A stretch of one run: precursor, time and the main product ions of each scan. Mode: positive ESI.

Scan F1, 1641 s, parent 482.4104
283.176 100
465.372 88
357.283 29
466.387 23
299.250 11
284.185 9
358.283 8
315.280 7
467.371 7
480.315 7
133.084 6
421.377 6
95.082 6
107.079 6
448.312 5
447.311 5
285.173 5
105.068 4
359.277 4
449.291 4
412.298 4
429.316 4

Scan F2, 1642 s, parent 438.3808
421.347 100
422.355 29
377.334 13
423.328 11
436.317 11
405.324 11
126.030 8
421.497 6
239.147 5
133.084 5
297.210 5
363.333 5
365.139 4
399.301 4
279.203 4
119.082 4
105.061 4
333.294 4
137.130 4
281.209 4
404.257 4
378.325 4

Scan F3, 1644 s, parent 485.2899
299.259 100
283.176 60
465.376 35
105.070 34
466.363 28
485.297 18
483.324 17
435.238 16
468.338 16
284.170 16
413.323 16
421.365 15
277.200 12
111.107 12
482.476 12
98.980 11
449.374 11
467.351 11
104.055 10
451.357 10
133.089 10
379.239 9

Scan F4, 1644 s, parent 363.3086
361.236 100
303.234 61
327.245 54
345.278 51
312.124 49
272.090 47
95.078 45
343.201 43
267.217 42
109.090 39
285.211 36
337.300 36
339.108 35
302.277 31
215.899 30
279.242 30
309.931 30
116.048 28
323.166 28
326.892 28
303.022 27
361.687 26

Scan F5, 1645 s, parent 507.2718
507.275 100
301.137 9
505.352 8
255.237 4
430.288 4
469.329 3
322.124 3
285.221 3
491.338 3
504.443 3
105.066 2
357.264 2
492.315 2
462.380 2
459.262 2
337.225 2
405.258 2
447.322 2
397.244 2
256.081 2
291.304 2
110.058 2

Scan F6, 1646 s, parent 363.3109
361.264 100
319.286 30
133.098 28
97.048 18
116.056 17
318.244 16
345.257 15
273.146 14
137.105 13
110.052 12
149.049 11
285.297 11
304.271 11
287.207 11
317.120 11
309.222 10
360.211 10
326.212 10
311.299 9
321.202 9
330.266 9
331.241 9

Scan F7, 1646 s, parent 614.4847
614.480 100
597.452 86
415.251 51
598.493 32
599.504 14
315.291 12
416.255 10
397.239 6
316.300 5
371.227 5
612.505 5
309.194 4
553.438 3
353.220 3
509.387 3
327.191 3
271.254 3
133.086 2
554.423 2
101.073 2
465.387 2
359.311 2

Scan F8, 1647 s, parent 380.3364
363.309 100
364.311 24
133.083 15
319.279 4
105.067 4
365.316 3
107.067 3
195.122 2

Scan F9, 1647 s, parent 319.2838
303.229 100
317.229 98
177.139 84
95.051 83
285.232 76
116.105 75
108.049 62
301.239 62
300.190 60
107.080 59
305.146 59
302.156 51
105.062 49
91.048 44
283.195 43
98.049 41
109.050 41
116.016 38
270.101 38
317.731 24
104.946 21
282.968 19

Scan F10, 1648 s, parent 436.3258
421.346 100
434.302 12
377.327 12
419.346 11
113.116 10
363.286 9
107.055 8
95.081 8
422.333 8
315.304 7
109.112 7
422.437 7
293.206 7
317.204 7
338.331 7
115.031 6
373.250 6
320.268 5
158.124 5
279.230 5
375.197 5
263.097 5

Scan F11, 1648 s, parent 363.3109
361.270 100
89.055 16
277.205 12
98.062 9
327.169 9
169.191 8
319.299 7
347.256 7
307.191 5
360.922 5
300.258 5
92.986 4
360.809 3
318.857 3
361.091 2

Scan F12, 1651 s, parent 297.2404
297.237 100
260.022 2
295.191 2
175.885 2
281.193 1
282.287 1
109.131 1
266.150 1
277.209 1
280.187 1
185.148 1
274.196 1

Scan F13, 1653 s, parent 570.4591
553.427 100
371.224 95
570.452 58
554.430 34
297.235 21
315.288 14
372.222 13
327.190 8
555.425 8
133.084 6
298.241 6
283.179 6
353.225 4
316.290 4
273.246 4
421.350 3
568.421 3
361.323 3
271.268 3
309.173 3
465.383 3
291.207 2

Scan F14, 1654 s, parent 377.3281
363.307 100
310.184 17
375.278 17
296.166 12
343.219 10
133.082 9
335.204 9
116.084 8
299.204 7
363.150 7
301.100 7
128.140 7
361.234 7
276.096 7
357.278 7
298.106 6
363.436 6
95.072 6
373.312 6
322.712 6
105.082 6
319.876 6

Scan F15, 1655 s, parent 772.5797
772.579 100
605.551 18
755.537 11
97.060 8
465.312 7
329.164 7
297.228 7
374.289 6
423.308 6
727.553 6
125.034 6
291.220 5
472.296 5
273.210 5
756.527 5
331.234 5
311.234 5
315.097 4
606.565 4
425.327 4
330.741 4
408.305 4

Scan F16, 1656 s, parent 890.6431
101.058 100
423.307 58
493.259 57
435.296 35
439.291 32
484.242 29
882.372 27
524.335 26
450.220 26
325.361 24
442.278 24
271.223 23
433.315 23
372.265 22
226.165 22
559.339 22
386.137 21
116.119 20
268.095 20
432.367 20
102.060 20
392.044 20

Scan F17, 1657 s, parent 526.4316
357.278 100
327.201 34
509.400 25
358.282 16
339.263 7
510.410 6
328.208 6
526.426 4
315.283 4
283.176 4
133.083 4
109.101 3
375.291 2
105.070 2

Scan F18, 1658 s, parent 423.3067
423.307 100
421.323 7
351.307 3
365.185 2
370.311 2
407.342 2
369.321 2
105.063 1
389.330 1
421.125 1
321.237 1
352.317 1
291.246 1
337.244 1
373.302 1
368.321 1
365.314 1

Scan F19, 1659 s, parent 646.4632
329.172 100
629.447 95
644.456 51
631.445 49
630.429 33
330.174 29
327.210 27
643.431 21
339.252 20
575.437 18
284.190 16
109.092 14
303.233 14
479.306 13
105.070 13
455.293 12
283.196 12
391.304 11
632.412 10
333.240 10
457.341 10
286.164 10

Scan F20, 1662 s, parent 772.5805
772.572 100
755.540 12
756.539 5
423.298 5
331.249 4
605.543 4
256.236 3
115.072 3
364.294 2
407.291 2
755.752 2
757.561 2
291.216 2
350.757 2
349.259 2
606.541 2
389.289 2
255.216 2
309.226 2
754.528 2
125.000 2
479.231 2

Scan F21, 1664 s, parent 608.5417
608.538 100
380.330 60
381.335 16
382.332 4
98.090 4

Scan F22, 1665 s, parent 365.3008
363.280 100
277.214 92
295.225 82
136.072 64
108.094 35
347.274 29
349.294 29
318.272 27
110.059 23
363.150 23
120.050 22
139.075 22
94.058 20
105.054 20
121.084 20
162.158 19
178.107 19
304.125 18
91.060 18
107.080 17
296.238 17
305.275 16

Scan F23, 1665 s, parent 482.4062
283.174 100
465.377 87
466.408 22
284.177 15
291.205 9
133.080 9
315.295 8
421.358 6
480.370 5
331.287 5
447.310 4
105.068 4
467.433 4
285.186 4
463.389 3
273.233 3
423.294 3
89.053 3
292.194 3
448.439 3
448.301 2
95.075 2

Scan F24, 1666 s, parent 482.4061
283.174 100
465.377 70
284.183 14
466.401 14
315.289 8
133.088 7
273.232 6
291.192 6
105.068 6
467.373 5
467.455 4
421.358 4
447.302 4
423.302 3
271.260 3
331.286 3
480.314 3

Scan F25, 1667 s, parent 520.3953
117.087 100
349.255 70
291.214 64
407.294 64
518.325 37
115.075 35
483.355 33
313.276 29
105.073 28
309.227 28
292.215 26
311.328 25
367.257 24
369.377 24
329.165 21
517.472 21
359.142 19
466.332 18
109.088 18
282.100 18
482.383 18
424.339 17

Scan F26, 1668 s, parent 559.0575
423.309 100
541.388 70
487.390 34
525.367 33
543.403 32
523.371 31
557.397 27
542.374 26
424.306 19
488.403 15
413.297 12
285.276 12
371.228 12
557.534 10
538.398 10
556.562 9
524.372 8
403.340 8
391.323 7
540.415 7
372.213 7
267.263 7

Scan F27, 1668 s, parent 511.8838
105.068 100
510.354 49
509.320 37
327.201 35
475.359 30
339.245 28
110.064 26
509.537 24
283.176 23
349.232 22
301.258 21
299.241 21
355.199 20
107.091 20
95.063 19
328.201 18
403.327 18
447.480 18
475.548 18
398.116 17
479.336 17
447.288 17

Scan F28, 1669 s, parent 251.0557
95.042 100
105.063 95
103.051 58
102.072 33
152.076 25
179.081 17
101.075 17
91.905 4

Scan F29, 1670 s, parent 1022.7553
1022.750 100
423.311 6
1005.735 6
349.256 5
117.094 4
1006.734 3
407.294 3
465.326 2
437.305 2
424.300 2
425.305 2
697.502 1
471.396 1
598.361 1
291.225 1
623.343 1
639.469 1
115.100 1
552.273 1
1007.722 1
346.175 1
430.278 1

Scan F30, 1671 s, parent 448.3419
448.338 100
293.211 19
124.034 10
275.205 6
446.311 5
271.222 5
294.215 4
412.296 3
277.215 3
365.276 3
411.299 3
295.209 3
413.300 2
305.111 2
433.262 2
333.211 2
312.240 1
414.312 1
359.250 1
371.214 1
428.333 1
366.313 1

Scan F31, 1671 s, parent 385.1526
105.066 100
273.028 17
106.068 14
103.051 11
122.092 7
367.321 5
274.040 4
351.295 4
295.233 3
349.288 3
277.208 3
321.299 2

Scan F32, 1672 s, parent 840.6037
414.297 100
415.298 76
823.595 62
339.271 52
805.575 46
787.562 33
355.266 27
340.270 23
806.606 22
824.579 19
769.572 18
416.305 18
822.591 18
356.260 17
322.255 16
321.254 16
804.569 13
788.555 13
423.302 12
433.313 9
109.100 9
786.584 9

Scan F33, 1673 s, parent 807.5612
423.305 100
424.318 54
285.280 38
356.240 36
478.802 31
477.328 30
133.112 29
329.284 29
714.529 28
328.236 27
355.213 26
511.275 26
620.545 25
367.298 25
377.241 23
479.315 23
109.095 23
449.265 23
603.555 23
736.965 21
738.508 21
328.361 21

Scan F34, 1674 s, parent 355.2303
105.066 100
321.275 32
322.280 13
293.278 11
122.094 10
339.278 10
103.050 8
336.301 7
106.072 7
192.133 5
291.224 5
285.243 3
303.259 2
292.270 2
123.104 2
91.050 2

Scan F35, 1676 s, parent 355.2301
105.066 100
321.280 13
106.076 6
103.052 6
336.305 6
291.223 5
122.093 4
322.283 4
339.284 4
95.079 3
340.277 3
303.271 3
91.052 2
293.289 2
107.075 2
192.138 2

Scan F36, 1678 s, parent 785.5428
785.543 100
617.548 54
329.310 52
295.684 51
423.299 42
133.082 40
371.772 36
353.222 24
397.261 23
515.226 22
333.201 21
355.227 21
309.202 20
485.286 20
777.509 19
541.421 19
455.294 16
618.569 16
285.286 16
327.758 15
619.585 14
422.270 14

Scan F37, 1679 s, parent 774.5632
774.572 100
255.229 25
757.536 17
758.532 9
256.228 9
759.516 8
423.308 7
605.555 6
387.295 4
606.537 4
257.247 3
425.333 3
388.320 3
409.302 2
347.167 2
117.082 2
104.102 2
563.486 2
98.977 2
424.344 2
449.288 2
101.049 2

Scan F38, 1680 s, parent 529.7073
327.206 100
510.406 74
328.217 68
527.418 27
512.433 16
495.370 14
291.246 14
133.083 13
101.064 12
377.311 11
511.238 11
316.128 10
309.181 10
511.420 9
315.174 9
435.386 8
513.436 8
283.167 8
137.094 8
283.242 8
105.068 8
264.113 8

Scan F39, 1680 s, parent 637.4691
635.410 100
291.207 64
634.442 62
117.087 59
380.343 50
407.280 50
605.469 35
523.300 33
349.255 32
289.183 32
602.408 30
105.059 27
283.259 26
621.418 26
433.303 26
618.428 24
293.189 23
351.251 23
522.363 22
357.257 21
284.251 21
622.473 21

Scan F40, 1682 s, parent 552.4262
355.262 100
356.266 27
373.271 24
552.427 7
374.278 5
337.251 4
357.268 3

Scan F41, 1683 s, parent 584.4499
385.214 100
582.434 33
283.259 31
371.228 29
95.081 19
513.400 16
581.328 16
299.248 15
339.193 15
415.306 15
97.091 14
327.202 14
450.277 13
495.387 13
416.345 13
433.307 13
285.236 13
567.454 12
582.876 12
311.299 11
337.346 11
371.324 11

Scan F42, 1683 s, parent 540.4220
538.590 100
341.177 61
537.577 37
538.409 26
103.035 20
523.394 17
95.084 12
295.165 12
323.180 10
524.379 10
525.386 9
106.075 9
413.341 8
283.249 8
105.075 7
497.337 7
465.381 7
342.184 7
369.212 6
537.353 6
275.183 6
402.202 6

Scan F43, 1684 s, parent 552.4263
355.263 100
356.266 25
373.274 18
337.251 4
374.275 4
357.270 3
499.374 3
319.242 2

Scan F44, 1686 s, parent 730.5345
730.528 100
255.228 31
713.507 29
714.500 11
387.308 9
256.233 6
715.494 5
727.506 4
728.487 4
423.297 4
133.085 3
320.280 3
431.317 2
365.368 2
343.276 2
521.405 2
299.256 2
675.451 1
413.270 1
257.231 1
370.178 1
538.466 1

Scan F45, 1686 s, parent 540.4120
341.184 100
525.395 90
538.577 89
537.587 64
538.358 45
351.272 25
103.032 25
295.170 23
291.134 22
109.094 20
385.322 20
107.080 19
515.443 19
523.378 18
283.156 18
398.320 17
110.059 17
323.152 17
444.302 16
369.246 16
273.135 16
327.193 16

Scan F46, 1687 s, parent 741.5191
551.503 100
741.511 90
285.281 63
739.456 61
552.504 53
328.268 42
738.451 40
457.157 38
373.327 34
371.793 31
397.237 31
708.493 31
295.690 31
353.220 30
441.262 30
283.270 29
305.726 29
414.326 29
329.311 29
350.278 27
276.159 27
133.085 25

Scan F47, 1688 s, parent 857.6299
841.602 100
412.285 89
413.284 62
842.599 42
337.253 34
414.304 29
843.585 28
823.578 26
319.240 21
423.297 19
824.578 19
338.258 18
840.560 17
470.298 13
805.587 12
842.861 12
395.269 12
663.591 11
290.176 11
503.280 11
415.294 11
640.381 10

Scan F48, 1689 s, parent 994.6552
994.649 100
441.280 56
423.303 29
442.310 24
342.211 21
395.295 21
686.441 19
328.199 19
443.307 18
526.396 17
397.278 16
283.214 15
314.211 15
569.397 14
508.328 14
310.189 13
498.293 13
653.466 13
282.201 12
338.218 12
668.440 12
539.291 11

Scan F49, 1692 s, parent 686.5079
686.503 100
255.230 56
669.476 42
670.478 22
256.237 14
387.308 10
671.470 5
299.249 4
101.051 3
367.254 3
388.302 3
684.452 2
353.202 2
133.081 2
355.261 2
431.048 2
463.284 2
117.086 2
431.368 2
537.414 2
666.497 2
459.293 2

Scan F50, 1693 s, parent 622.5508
622.554 100
380.330 42
381.332 20
620.393 6
619.468 5
399.311 3
382.328 3
311.259 3
107.081 3
349.190 2
383.197 2
370.234 2
353.238 2
339.244 2
604.389 2
443.362 2
557.324 2
586.395 2
591.529 2
316.183 2
584.374 2
292.105 1

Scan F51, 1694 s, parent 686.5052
686.500 100
255.232 58
669.471 49
670.479 20
387.307 11
256.235 11
671.479 5
299.258 4
257.232 3
101.055 3
343.284 3
133.076 3
415.274 3
684.554 3
684.434 3
388.332 2
353.187 2
683.387 2
309.205 2
672.473 2
431.318 2
626.439 2

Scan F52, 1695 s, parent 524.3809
327.201 100
509.403 23
255.226 12
283.172 6
328.213 6
133.086 6
522.553 4
357.270 3
333.284 3
510.412 3
507.362 3
256.235 2
351.310 2

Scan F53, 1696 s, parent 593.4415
591.397 100
407.283 49
291.215 36
590.517 35
447.323 30
349.257 30
292.212 24
427.307 24
413.291 21
543.395 21
91.046 20
429.314 18
373.198 17
320.229 15
573.389 15
465.336 14
339.226 14
360.239 14
574.382 14
265.177 14
312.152 13
577.214 13

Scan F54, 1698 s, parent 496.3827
494.302 100
479.401 82
291.233 75
494.465 64
461.364 58
283.165 51
325.204 50
407.333 49
443.334 49
416.325 49
434.344 46
480.445 46
361.254 44
373.309 43
459.445 42
105.060 41
134.080 40
333.149 39
351.305 39
395.337 39
95.076 38
481.486 38

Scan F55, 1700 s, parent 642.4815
255.229 100
642.479 93
625.451 73
626.443 30
256.231 22
387.309 16
439.322 6
627.463 6
299.255 6
309.181 5
300.267 5
257.227 4
133.075 4
640.528 3
388.297 3
343.273 3
431.320 3
415.267 3
356.256 3
109.098 2
331.205 2
353.215 2

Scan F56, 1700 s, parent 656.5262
656.519 100
638.507 58
639.501 33
621.479 17
459.274 17
272.155 17
512.427 13
511.440 11
641.493 11
640.504 10
290.172 10
273.144 9
628.528 8
622.496 6
611.489 5
154.089 5
629.542 4
513.433 4
623.479 4
460.278 4
100.069 4
654.483 4

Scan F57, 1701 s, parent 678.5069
678.501 100
294.140 3
676.483 2
563.495 2
361.261 1
323.192 1
543.357 1
662.421 1
171.168 1
675.513 1
675.343 1
645.460 1
393.257 1
435.248 1
564.510 1
626.422 1
493.436 1
353.251 1
283.250 1
661.513 1
353.162 1
309.205 1

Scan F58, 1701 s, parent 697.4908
329.299 100
697.485 85
695.467 70
327.760 68
353.213 60
688.959 55
285.282 52
694.474 51
349.771 51
265.164 39
689.471 36
441.271 34
397.237 30
295.702 27
373.336 27
309.214 26
485.298 25
523.418 24
656.512 23
328.262 23
330.297 21
305.736 21

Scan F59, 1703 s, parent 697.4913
697.487 100
285.279 43
329.301 40
327.756 36
695.475 33
265.157 32
688.992 27
694.464 24
353.215 24
133.083 23
689.484 21
349.766 19
309.196 17
117.086 16
689.980 15
397.256 14
274.172 14
286.288 14
297.227 14
305.741 13
330.305 12
505.402 12

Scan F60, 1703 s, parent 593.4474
591.390 100
117.089 63
291.213 62
349.269 52
407.319 51
459.315 43
415.312 43
433.304 33
573.362 26
465.341 26
105.066 24
309.181 23
424.304 23
353.232 22
575.117 21
443.331 20
373.306 19
496.376 18
310.316 18
466.358 18
127.071 18
455.318 17

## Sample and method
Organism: Niallia circulans
Acquired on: micrOTOF-Q II
Preparation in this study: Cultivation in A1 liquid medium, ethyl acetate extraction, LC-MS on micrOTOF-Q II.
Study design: Marine bacterial isolates were grown in A1 liquid medium and extracted with ethyl acetate for molecular networking. The runs cover different isolates plus a medium control.
Extract: ethyl acetate
Medium: A1 liquid medium
Material: culture extract
Study: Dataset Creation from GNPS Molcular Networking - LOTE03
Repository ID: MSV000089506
